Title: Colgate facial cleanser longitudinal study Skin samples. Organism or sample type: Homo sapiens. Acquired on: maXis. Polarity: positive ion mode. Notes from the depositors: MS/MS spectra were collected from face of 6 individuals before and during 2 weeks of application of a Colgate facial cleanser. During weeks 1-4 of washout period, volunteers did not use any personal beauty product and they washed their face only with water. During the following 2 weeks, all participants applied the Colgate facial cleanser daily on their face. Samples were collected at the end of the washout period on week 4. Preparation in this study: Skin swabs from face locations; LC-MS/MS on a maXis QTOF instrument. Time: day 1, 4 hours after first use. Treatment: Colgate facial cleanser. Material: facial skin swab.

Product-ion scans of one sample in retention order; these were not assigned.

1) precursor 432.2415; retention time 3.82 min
peak_mz: 432.2357,233.0830,234.0949,344.2589,209.0788,240.1021,281.1349,185.0798,217.1520,103.0754
RelativeIntensity: 100,37,26,25,25,25,23,22,21,20

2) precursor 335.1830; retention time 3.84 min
peak_mz: 335.1847,137.0616,175.1097,247.1700,135.0855,221.1116,193.0780,225.1324,138.0584,318.2105
RelativeIntensity: 100,9,8,8,8,8,7,7,7,7

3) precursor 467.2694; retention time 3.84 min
peak_mz: 467.2671,465.2441,219.1474,190.0975,184.0677,417.2770,139.0527,275.1443,349.1897,235.1736
RelativeIntensity: 100,52,10,10,9,9,9,9,9,9

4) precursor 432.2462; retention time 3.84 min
peak_mz: 432.2458,417.2641,203.0650,299.1999,113.0581,159.0840,99.0439,175.0741,349.2006,211.1256
RelativeIntensity: 100,62,43,41,35,32,32,31,31,29

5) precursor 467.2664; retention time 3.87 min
peak_mz: 467.2676,465.2450,293.1778,293.1420,251.1264,125.0933,450.2643,213.1512,367.2599,191.1016
RelativeIntensity: 100,45,12,9,9,7,7,6,6,6

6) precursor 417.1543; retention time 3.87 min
peak_mz: 417.1531,177.1096,167.0686,243.1190,297.2391,133.0833,245.1423,415.2072,221.1279,195.0822
RelativeIntensity: 100,52,48,46,45,45,44,44,42,41

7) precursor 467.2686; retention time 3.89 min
peak_mz: 467.2697,465.2465,449.2509,251.1654,351.1785,265.1411,165.0849,211.1326,251.0812,120.0833
RelativeIntensity: 100,30,16,13,9,9,8,7,7,6

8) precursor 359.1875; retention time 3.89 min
peak_mz: 359.1906,341.2024,87.0430,313.1054,323.1297,305.2099,163.0757,137.0580,255.1246,176.0853
RelativeIntensity: 100,47,40,40,40,38,37,36,32,31

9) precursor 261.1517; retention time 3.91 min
peak_mz: 243.1408,261.1488,203.1269,244.1407,161.1314,97.0639,121.1021,109.1086,216.1379,137.0960
RelativeIntensity: 100,50,45,21,16,13,11,10,10,9

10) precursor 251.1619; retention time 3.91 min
peak_mz: 99.0841,133.0979,162.1317,134.1086,191.1659,162.0989,233.1552,163.0999,232.1992,123.1149
RelativeIntensity: 100,75,72,68,60,58,52,51,49,48

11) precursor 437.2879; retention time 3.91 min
peak_mz: 437.2876,435.2405,435.2841,171.1201,133.0819,203.1005,183.1073,417.2450,166.0893,145.1005
RelativeIntensity: 100,48,40,33,32,30,29,27,24,23

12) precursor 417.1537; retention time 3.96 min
peak_mz: 181.0486,191.0694,167.0728,415.2418,263.0882,163.0713,417.1514,172.1087,178.9643,330.0941
RelativeIntensity: 100,45,42,35,34,34,30,28,21,20

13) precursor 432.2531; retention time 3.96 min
peak_mz: 414.2462,261.1459,165.0567,231.0590,413.2645,89.0588,175.0766,415.2504,170.1177,311.2235
RelativeIntensity: 100,87,79,75,65,59,58,57,55,54

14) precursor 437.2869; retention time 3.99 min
peak_mz: 437.2834,435.2774,435.2430,121.0639,327.2214,421.2483,185.0863,181.0410,195.1368,229.1590
RelativeIntensity: 100,21,17,4,4,4,4,4,3,3

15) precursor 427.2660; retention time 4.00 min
peak_mz: 109.0639,425.2494,86.0980,143.1092,139.0816,232.0663,126.0968,287.1098,123.0792,263.1243
RelativeIntensity: 100,73,66,65,54,48,46,44,44,44

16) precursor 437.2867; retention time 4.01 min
peak_mz: 437.2834,435.2640,125.0565,173.1338,128.0759,185.0887,110.0377,181.0870,225.1683,350.2140
RelativeIntensity: 100,36,12,11,8,8,8,7,7,6

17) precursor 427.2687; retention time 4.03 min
peak_mz: 427.2680,425.2296,110.0973,99.0430,200.1455,351.2117,118.0895,320.1154,367.2179,81.0315
RelativeIntensity: 100,55,22,16,16,16,15,15,15,15

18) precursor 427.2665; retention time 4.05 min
peak_mz: 427.2677,99.0806,425.3038,425.2607,123.0810,162.0562,292.1085,176.0836,209.0823,135.0790
RelativeIntensity: 100,41,28,28,24,24,23,23,23,22

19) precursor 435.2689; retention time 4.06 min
peak_mz: 435.2740,433.2267,401.2152,213.1156,227.1264,335.1902,245.1437,379.1971,417.2656,267.1534
RelativeIntensity: 100,19,14,9,9,9,7,7,6,6

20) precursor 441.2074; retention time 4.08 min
peak_mz: 441.2071,425.3084,184.0738,268.1306,197.0874,211.0950,439.2344,122.1031,183.1068,173.1358
RelativeIntensity: 100,11,10,10,9,9,8,7,7,6

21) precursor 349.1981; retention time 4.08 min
peak_mz: 349.1954,251.1270,278.1638,333.2188,313.1942,157.0925,253.1508,259.1687,327.1551,297.1758
RelativeIntensity: 100,11,9,8,7,6,6,6,5,5

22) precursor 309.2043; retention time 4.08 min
peak_mz: 165.0915,179.0914,186.0618,125.0974,137.0545,177.1301,291.1992,95.0449,193.1185,307.1935
RelativeIntensity: 100,98,84,70,70,67,64,63,61,59

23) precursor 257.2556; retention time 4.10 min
peak_mz: 257.2566,212.1993,163.0767,213.1978,239.1231,227.1347,125.0546,185.0967,215.1425,240.1218
RelativeIntensity: 100,57,9,7,5,4,3,3,3,3

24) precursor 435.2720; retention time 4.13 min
peak_mz: 435.2694,433.2489,189.1239,183.0687,401.2278,181.0496,295.2012,418.2499,261.1035,159.0759
RelativeIntensity: 100,9,8,7,7,6,6,5,4,4

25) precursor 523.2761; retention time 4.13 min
peak_mz: 261.1095,285.1476,521.3230,286.1524,523.2780,521.3536,225.1472,264.1737,521.2601,508.3005
RelativeIntensity: 100,72,45,42,41,29,26,24,23,23

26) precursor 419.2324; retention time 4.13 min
peak_mz: 419.2365,227.1246,213.1070,399.1524,167.0695,261.1064,191.0673,401.2180,417.2432,217.0871
RelativeIntensity: 100,36,35,33,31,30,29,27,25,22

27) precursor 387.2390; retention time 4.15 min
peak_mz: 387.2404,343.1197,125.0999,162.0659,139.0760,277.1932,167.1431,385.2151,109.0909,367.1508
RelativeIntensity: 100,46,40,38,34,33,31,31,30,29

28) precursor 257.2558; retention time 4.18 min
peak_mz: 257.2545,212.1968,240.1304,103.0674,93.0681,149.0846,241.1515,111.0791,163.0736,213.1962
RelativeIntensity: 100,26,12,10,10,9,9,9,8,7

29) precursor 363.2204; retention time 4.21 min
peak_mz: 271.1731,345.2074,346.2095,167.0725,189.1641,363.2242,272.1794,253.1578,121.1020,111.0838
RelativeIntensity: 100,76,20,17,17,17,12,10,8,7

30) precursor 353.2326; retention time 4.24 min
peak_mz: 351.1721,223.1350,94.0746,335.2166,236.1348,231.1365,351.2510,104.0766,132.0804,195.0952
RelativeIntensity: 100,58,42,41,40,35,35,33,33,32

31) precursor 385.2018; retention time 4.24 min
peak_mz: 385.1997,209.1542,383.2632,237.0967,109.0588,321.1816,246.0569,252.0802,251.1352,266.1549
RelativeIntensity: 100,21,20,18,17,16,14,14,14,14

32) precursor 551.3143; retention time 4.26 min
peak_mz: 549.3093,551.3117,184.0712,549.3799,251.1273,549.2555,309.1656,497.2564,249.1499,297.1155
RelativeIntensity: 100,93,73,47,45,44,43,39,35,33

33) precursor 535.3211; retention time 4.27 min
peak_mz: 535.3141,499.3074,533.3160,477.2841,309.1633,419.2413,235.1318,211.1048,131.0716,417.2194
RelativeIntensity: 100,34,29,28,27,24,23,21,18,18

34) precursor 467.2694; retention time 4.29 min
peak_mz: 467.2705,465.2563,465.2980,211.1255,449.2674,223.0951,225.1145,325.1558,465.2056,124.0808
RelativeIntensity: 100,46,32,26,25,22,22,21,19,19

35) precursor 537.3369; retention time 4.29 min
peak_mz: 537.3359,535.3222,461.2455,177.0524,291.1639,519.3203,419.2386,519.2891,316.2227,278.1852
RelativeIntensity: 100,78,26,22,21,20,19,18,17,16

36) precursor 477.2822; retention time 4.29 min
peak_mz: 475.2625,235.1343,261.1029,251.1264,259.0946,459.2408,137.0594,475.3188,166.0885,349.1993
RelativeIntensity: 100,66,50,47,46,43,39,39,38,36

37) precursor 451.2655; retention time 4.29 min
peak_mz: 245.1385,415.2339,227.1308,449.2499,397.2178,233.0807,123.0436,189.1086,416.2336,333.1741
RelativeIntensity: 100,87,67,58,33,28,25,25,24,20

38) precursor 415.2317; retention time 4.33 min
peak_mz: 91.0504,205.1184,209.0829,137.0935,203.1507,83.0502,191.0672,119.0865,109.1028,179.1139
RelativeIntensity: 100,94,92,89,88,86,84,82,81,81

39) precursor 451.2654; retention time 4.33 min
peak_mz: 449.2572,335.1826,375.2189,186.0898,227.1324,433.2578,415.2334,336.1611,99.0452,247.1550
RelativeIntensity: 100,47,33,31,29,28,26,24,23,23

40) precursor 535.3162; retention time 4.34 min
peak_mz: 535.3147,533.3098,177.1182,133.0877,419.2495,221.1328,349.1972,89.0594,239.1233,309.1696
RelativeIntensity: 100,21,16,10,8,8,7,7,7,7

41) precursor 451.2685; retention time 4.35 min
peak_mz: 451.2635,449.2523,95.0855,183.0953,433.2625,393.2284,229.1413,157.0941,92.0055,181.0858
RelativeIntensity: 100,41,25,21,19,17,14,13,12,12

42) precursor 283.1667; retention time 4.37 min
peak_mz: 107.0484,108.0512,189.1273,243.2256,191.1456,265.1471,121.0681,97.0667,199.0360,281.1755
RelativeIntensity: 100,25,25,16,15,15,15,14,14,13

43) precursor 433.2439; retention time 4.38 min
peak_mz: 415.2327,227.1276,245.1416,416.2422,189.1142,183.1040,397.2178,398.2193,357.1914,381.2041
RelativeIntensity: 100,49,38,31,24,21,21,20,19,14

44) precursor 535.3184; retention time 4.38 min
peak_mz: 535.3215,533.3017,119.0845,143.0985,419.2513,309.1971,209.1264,253.1353,215.1414,335.1624
RelativeIntensity: 100,68,20,17,16,14,12,12,12,11

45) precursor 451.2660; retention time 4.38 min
peak_mz: 451.2695,449.2518,271.0984,185.1324,331.1974,189.0934,277.1055,143.1001,307.1483,166.0799
RelativeIntensity: 100,53,21,17,16,16,15,15,15,14

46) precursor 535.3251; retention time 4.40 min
peak_mz: 535.3246,533.3062,235.1369,249.1561,533.2327,514.3675,277.1375,448.2933,179.1818,363.1481
RelativeIntensity: 100,41,25,12,12,10,10,10,9,9

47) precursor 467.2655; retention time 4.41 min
peak_mz: 467.2695,465.2439,99.0467,465.2952,195.1017,107.0841,251.1269,322.2017,306.2477,137.0948
RelativeIntensity: 100,60,54,36,33,31,25,23,22,21

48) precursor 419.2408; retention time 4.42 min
peak_mz: 419.2355,417.2138,195.1394,314.2759,384.2746,110.0984,307.1616,261.1354,383.1540,95.0449
RelativeIntensity: 100,52,30,29,28,24,24,23,23,22

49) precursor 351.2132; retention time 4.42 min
peak_mz: 351.2108,349.1972,173.0934,305.1487,197.1115,304.1926,251.0922,259.2012,323.1082,333.3077
RelativeIntensity: 100,22,16,11,10,9,9,9,8,7

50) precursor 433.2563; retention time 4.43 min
peak_mz: 433.2563,431.2365,177.0528,431.3095,209.1103,317.1738,324.2436,227.1289,226.9743,397.2250
RelativeIntensity: 100,18,17,17,15,14,14,14,14,14

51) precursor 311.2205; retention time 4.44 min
peak_mz: 293.2128,295.2302,276.2009,131.0908,294.2096,275.1984,307.2063,183.0999,264.2005,309.1668
RelativeIntensity: 100,68,42,36,36,35,35,34,32,32

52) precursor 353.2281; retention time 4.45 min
peak_mz: 353.2287,351.2142,309.1106,175.1154,251.1029,193.1222,335.2444,151.1040,134.0876,225.0958
RelativeIntensity: 100,73,15,15,14,14,14,13,13,13

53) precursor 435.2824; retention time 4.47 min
peak_mz: 255.2269,433.2582,237.2288,433.2900,133.0904,211.1284,107.0475,256.2313,319.1978,261.1312
RelativeIntensity: 100,30,24,22,17,17,14,14,14,13

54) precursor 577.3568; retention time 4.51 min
peak_mz: 271.1746,289.1840,575.3163,95.0871,290.1878,375.2040,189.1604,291.1819,189.0918,295.0959
RelativeIntensity: 100,79,43,40,39,36,32,30,26,24

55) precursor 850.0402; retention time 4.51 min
peak_mz: 807.9985,850.0457,808.9984,675.9884,299.9247,563.9662,809.9998,209.1595,509.3113,155.0851
RelativeIntensity: 100,48,44,23,13,11,10,10,10,10

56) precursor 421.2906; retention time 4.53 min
peak_mz: 421.2888,419.2390,419.2775,207.1411,157.1024,401.2690,419.2045,249.1894,347.2547,403.2711
RelativeIntensity: 100,24,17,13,8,8,8,7,7,7

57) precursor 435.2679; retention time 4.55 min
peak_mz: 435.2708,433.2574,233.1473,207.1344,168.0679,167.0695,250.1591,141.0869,264.1681,433.2191
RelativeIntensity: 100,12,4,4,4,4,4,3,3,3

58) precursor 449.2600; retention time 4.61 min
peak_mz: 449.2551,447.2474,433.2634,434.2599,431.2651,359.1988,361.1721,164.1049,413.2295,309.1470
RelativeIntensity: 100,47,47,27,24,21,21,20,20,19

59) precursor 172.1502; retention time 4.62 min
peak_mz: 128.1057,142.1272,156.1380,172.1532,114.0894,170.1513,99.0761,154.1255,162.1349,166.1592
RelativeIntensity: 100,37,35,34,29,18,17,16,13,11

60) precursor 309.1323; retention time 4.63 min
peak_mz: 309.1340,291.1872,190.0516,275.2689,273.1862,173.1002,293.1918,149.0546,172.0788,286.2018
RelativeIntensity: 100,34,27,25,23,22,20,19,18,9

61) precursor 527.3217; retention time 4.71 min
peak_mz: 173.1330,213.1611,93.0695,525.2507,343.1233,389.2419,153.0926,231.2157,510.3503,167.0657
RelativeIntensity: 100,99,90,86,80,79,73,73,73,72

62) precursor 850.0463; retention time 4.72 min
peak_mz: 807.9990,850.0440,675.9852,809.0009,543.9648,563.9677,299.9332,175.9899,248.9126,411.9404
RelativeIntensity: 100,42,14,10,9,6,6,6,6,5

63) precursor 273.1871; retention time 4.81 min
peak_mz: 117.0558,257.1956,217.1543,235.0644,257.1480,241.2310,181.1489,146.0948,240.2258,256.1527
RelativeIntensity: 100,49,35,29,28,27,26,24,19,13

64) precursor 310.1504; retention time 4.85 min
peak_mz: 162.0670,277.2152,229.0849,310.1518,235.0778,171.0784,293.2107,279.1006,291.2298,227.1882
RelativeIntensity: 100,67,63,51,49,47,45,42,37,29

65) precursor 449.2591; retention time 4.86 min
peak_mz: 449.2567,431.2547,447.2564,175.0697,133.1086,167.0767,135.1198,117.0679,263.1652,175.1516
RelativeIntensity: 100,33,28,26,17,15,13,13,12,12

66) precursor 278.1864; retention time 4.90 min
peak_mz: 245.1545,177.1649,246.1622,107.0812,149.0270,173.1342,178.1624,175.1053,219.1161,233.1174
RelativeIntensity: 100,24,17,15,14,13,12,12,11,11

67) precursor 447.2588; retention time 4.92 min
peak_mz: 245.1388,429.2446,227.1292,203.1294,259.1555,189.1109,430.2465,97.0973,183.1036,187.1486
RelativeIntensity: 100,82,60,50,45,37,25,22,20,19

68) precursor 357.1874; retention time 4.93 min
peak_mz: 357.1909,254.2432,99.0437,97.0988,109.0977,235.1293,217.1511,280.2036,189.1147,167.1037
RelativeIntensity: 100,24,15,13,13,13,13,12,11,11

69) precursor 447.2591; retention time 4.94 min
peak_mz: 429.2480,245.1429,259.1522,227.1264,311.2761,260.1592,173.0928,429.2966,445.2787,127.0802
RelativeIntensity: 100,94,70,65,44,41,33,30,28,27

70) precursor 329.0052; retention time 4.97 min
peak_mz: 327.1960,252.9910,174.9909,311.2191,98.9838,251.1984,163.0715,263.1923,226.2240,94.0788
RelativeIntensity: 100,23,20,14,13,13,11,11,10,10

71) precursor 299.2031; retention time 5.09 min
peak_mz: 299.2032,161.1410,257.2495,297.1983,182.1171,85.0992,125.0986,97.0960,203.1382,283.1561
RelativeIntensity: 100,12,11,7,7,7,7,7,6,6

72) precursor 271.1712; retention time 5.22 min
peak_mz: 269.2638,271.1675,247.2284,95.0822,189.1698,254.1690,123.1128,107.0801,233.1847,229.2130
RelativeIntensity: 100,97,27,26,25,22,19,18,18,17

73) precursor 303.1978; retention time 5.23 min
peak_mz: 271.1738,303.1975,253.1614,272.1779,189.1629,245.1615,123.1147,268.1888,301.2814,107.0803
RelativeIntensity: 100,54,21,17,14,12,10,10,10,9

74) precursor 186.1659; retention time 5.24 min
peak_mz: 186.1622,156.1408,128.1029,184.1728,170.1529,182.1619,169.1349,153.0521,129.1043,107.0843
RelativeIntensity: 100,60,55,29,29,27,23,22,19,17

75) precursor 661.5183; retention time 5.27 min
peak_mz: 268.2631,643.3836,371.3245,297.1779,134.0864,167.0998,658.3632,219.1417,363.1542,659.4274
RelativeIntensity: 100,30,26,23,22,21,17,17,17,16

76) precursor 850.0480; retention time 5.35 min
peak_mz: 808.0034,850.0544,809.0071,675.9879,810.0039,319.9335,299.9255,339.9467,123.0814,655.9611
RelativeIntensity: 100,27,21,10,9,6,6,5,5,4

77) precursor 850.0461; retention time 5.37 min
peak_mz: 808.0018,850.0503,809.0032,675.9825,543.9639,563.9717,451.9596,431.9510,227.9243,809.9977
RelativeIntensity: 100,37,26,17,10,9,7,6,6,5

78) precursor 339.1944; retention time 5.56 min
peak_mz: 339.1955,337.1046,323.2686,324.2450,261.1806,261.1455,337.2091,191.1359,292.1941,322.2051
RelativeIntensity: 100,58,20,16,15,14,13,13,13,13

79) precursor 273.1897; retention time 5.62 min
peak_mz: 273.1867,257.2090,183.1798,97.0986,255.2337,226.2246,169.0862,95.0805
RelativeIntensity: 100,43,26,16,14,13,13,12

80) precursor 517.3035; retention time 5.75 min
peak_mz: 437.3470,438.3489,283.1772,133.0854,177.1101,439.3471,89.0570,287.2542
RelativeIntensity: 100,26,18,15,12,4,4,4

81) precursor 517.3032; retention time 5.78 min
peak_mz: 437.3488,438.3526,133.0841,177.1101,283.1723,515.2933,243.2312,287.2512,178.1196,455.3628
RelativeIntensity: 100,23,11,9,7,7,6,6,5,5

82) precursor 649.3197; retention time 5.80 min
peak_mz: 649.3197,569.4248,570.4294,297.2363,133.0865,529.3687,571.4315,415.2543,377.1970,287.2552
RelativeIntensity: 100,73,19,17,12,11,8,6,6,5

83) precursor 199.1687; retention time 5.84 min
peak_mz: 181.1590,199.1716,163.1455,81.0690,182.1510,164.1542,170.1521,97.0991,111.0859,196.1556
RelativeIntensity: 100,92,62,30,28,24,24,23,23,19

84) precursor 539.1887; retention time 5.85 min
peak_mz: 539.1854,93.0670,95.0438,351.2617,109.1058,227.1382,179.1441,175.1078,187.1148,290.1879
RelativeIntensity: 100,9,8,7,7,7,6,6,6,6

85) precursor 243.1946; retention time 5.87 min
peak_mz: 243.1907,215.1665,229.1791,109.1036,179.1405,183.1754,181.1486,175.1490,206.1927,217.1464
RelativeIntensity: 100,71,45,31,30,30,26,23,22,22

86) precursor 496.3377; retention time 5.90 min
peak_mz: 496.3435,184.0718,477.3190,260.2479,273.1841,249.1620,125.0039,205.1218,209.1162,475.3422
RelativeIntensity: 100,81,19,17,17,15,15,15,15,14

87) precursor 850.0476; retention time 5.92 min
peak_mz: 808.0049,850.0458,675.9792,809.0148,431.9462,543.9625,299.9301,810.0131,161.1015,655.9677
RelativeIntensity: 100,37,13,12,7,7,6,5,4,4

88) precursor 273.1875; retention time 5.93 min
peak_mz: 273.1873,245.1941,246.1934,271.2256,101.0416,208.1712,235.2045,253.2148,135.1099,165.1665
RelativeIntensity: 100,3,3,2,2,2,2,2,2,2

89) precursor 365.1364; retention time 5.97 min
peak_mz: 363.2216,363.3250,320.3002,133.0705,259.2122,89.0613,211.1555,173.0974,329.2622,185.0264
RelativeIntensity: 100,82,54,48,48,46,46,46,44,43

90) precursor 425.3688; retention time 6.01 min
peak_mz: 322.3018,425.3669,323.3069
RelativeIntensity: 100,25,23

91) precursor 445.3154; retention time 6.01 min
peak_mz: 445.3130,363.3103,443.3138,364.3144,443.3385,340.3189,95.0899,89.0662,179.1195,443.2864
RelativeIntensity: 100,25,21,20,15,13,12,12,11,11

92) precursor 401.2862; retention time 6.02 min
peak_mz: 296.2939,297.2950,163.0739,399.3515,381.2789,399.2356,247.1222,198.1307,366.2609,95.0422
RelativeIntensity: 100,46,45,36,12,11,10,9,9,9

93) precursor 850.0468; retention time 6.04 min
peak_mz: 808.0024,850.0483,675.9823,808.9993,429.3070,655.9707,299.9240,184.0706,543.9811,563.9586
RelativeIntensity: 100,29,23,16,7,7,7,6,6,5

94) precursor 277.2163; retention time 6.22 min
peak_mz: 277.2144,163.1499,95.0476,185.1411,125.1361,183.1312,95.0840,219.1703,145.0934,167.1028
RelativeIntensity: 100,31,24,21,21,20,19,19,17,17

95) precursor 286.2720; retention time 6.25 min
peak_mz: 268.2547,76.0690,267.2202,269.2560,95.0771,249.2149,179.1353,193.1499,111.1141,270.2501
RelativeIntensity: 100,51,44,30,18,17,15,11,10,10

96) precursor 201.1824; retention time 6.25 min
peak_mz: 201.1809,113.0930,103.0691,135.0964,108.0862,163.1434,173.1133,159.1218,173.1493
RelativeIntensity: 100,3,3,3,3,3,3,2,1

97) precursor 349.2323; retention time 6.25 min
peak_mz: 349.2326,203.1226,108.0825,179.0996,217.1932,308.2617,213.1523,333.1959,223.1309,293.2051
RelativeIntensity: 100,8,6,6,5,5,5,5,5,4

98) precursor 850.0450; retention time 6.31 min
peak_mz: 808.0002,850.0450,809.0026,675.9821,847.4658,431.9461,227.2003,848.4589,655.9843,319.9420
RelativeIntensity: 100,33,18,14,13,8,7,6,5,5

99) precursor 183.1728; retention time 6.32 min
peak_mz: 183.1709,85.1020,109.0979,83.0825,95.0836,123.0805,159.9751,91.0552,85.0591,95.0475
RelativeIntensity: 100,80,57,40,38,36,25,24,21,18

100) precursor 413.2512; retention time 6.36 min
peak_mz: 413.2493,394.3720,175.1465,395.3287,265.1394,397.3406,341.2535,397.2863,134.0530,133.0925
RelativeIntensity: 100,6,5,5,4,4,3,3,3,3
